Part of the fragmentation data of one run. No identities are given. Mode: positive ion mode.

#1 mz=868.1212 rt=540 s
87.0427=100
115.0738=19
117.0902=15
157.1241=14
175.1338=15
203.1271=46
233.1727=27
261.1699=19
291.2232=18
341.1933=23
349.2611=16
359.2015=14
417.2407=20
533.3306=16

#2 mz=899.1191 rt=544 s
87.0432=100
115.0740=30
117.0909=37
163.0995=43
175.1329=31
197.1102=35
203.1248=47
233.1734=40
287.6904=48
417.2479=46
457.2338=27
457.2707=37
475.2895=30
537.0123=27

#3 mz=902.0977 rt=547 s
87.0434=19
145.0882=7
203.1292=16
204.1290=5
261.1682=6
417.2463=6
475.2826=7
533.3266=6
765.5008=5
881.5798=6
899.1075=10
899.6221=8
900.1276=6
902.0961=100

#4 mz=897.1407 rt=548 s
87.0433=100
88.0478=32
115.0772=21
117.0899=41
200.1243=24
203.1274=81
233.1766=35
255.1563=23
261.1694=50
319.2133=27
399.2348=23
417.2481=25
429.2844=25
823.5439=22

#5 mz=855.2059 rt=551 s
223.0683=7
225.0589=10
299.0615=11
300.0578=9
355.0707=19
356.0700=16
357.0697=17
359.0293=7
372.1045=6
373.0946=10
431.0865=7
447.1237=7
852.5468=9
855.2066=100

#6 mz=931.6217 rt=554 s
87.0418=41
175.1401=11
203.1276=43
261.1722=29
341.1938=13
417.2461=26
418.2493=12
476.3229=11
707.4609=10
928.1370=20
928.6309=19
929.1403=16
929.6470=13
931.6171=100

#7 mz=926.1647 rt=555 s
87.0433=100
99.0791=23
117.0904=42
145.0861=30
175.1315=41
200.1206=22
203.1314=51
204.1292=18
233.1734=23
261.1725=27
287.1874=16
341.1902=17
417.2442=24
863.5720=19

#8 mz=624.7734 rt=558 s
331.9556=5
349.9625=5
351.9668=4
352.9474=4
353.9587=5
412.9348=4
475.2927=4
477.9913=9
540.0013=14
540.0831=4
558.0115=5
621.9268=8
622.0300=100
623.0278=23

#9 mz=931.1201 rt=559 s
87.0432=16
88.0494=13
117.0889=18
203.1241=19
215.1618=10
255.1583=15
261.1736=13
533.3381=15
632.4276=10
928.1408=14
928.6493=30
929.0236=10
929.1519=10
931.1216=100

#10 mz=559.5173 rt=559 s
123.0799=10
192.0352=8
195.9684=8
243.0151=9
265.1055=10
295.1525=10
295.8931=9
435.1595=8
456.9913=8
496.2597=9
515.3184=19
536.3806=7
539.3040=10
559.5162=100

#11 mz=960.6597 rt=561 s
87.0434=46
115.0773=18
157.1223=21
177.1224=16
200.1221=19
203.1283=37
233.1846=21
261.1673=17
475.2928=22
957.1603=28
957.3815=18
957.6735=19
958.7212=16
960.6513=100

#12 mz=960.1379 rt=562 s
87.0414=14
117.0895=8
145.0887=12
200.1224=9
203.1297=32
204.1318=7
258.1592=11
261.1679=15
417.2438=12
475.2795=7
957.1503=8
957.6591=17
958.1479=8
960.1414=100

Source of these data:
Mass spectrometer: maXis
Sample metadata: method: reverse phase C18, ESI positive, maXis Impact HD; run type: blank
Title: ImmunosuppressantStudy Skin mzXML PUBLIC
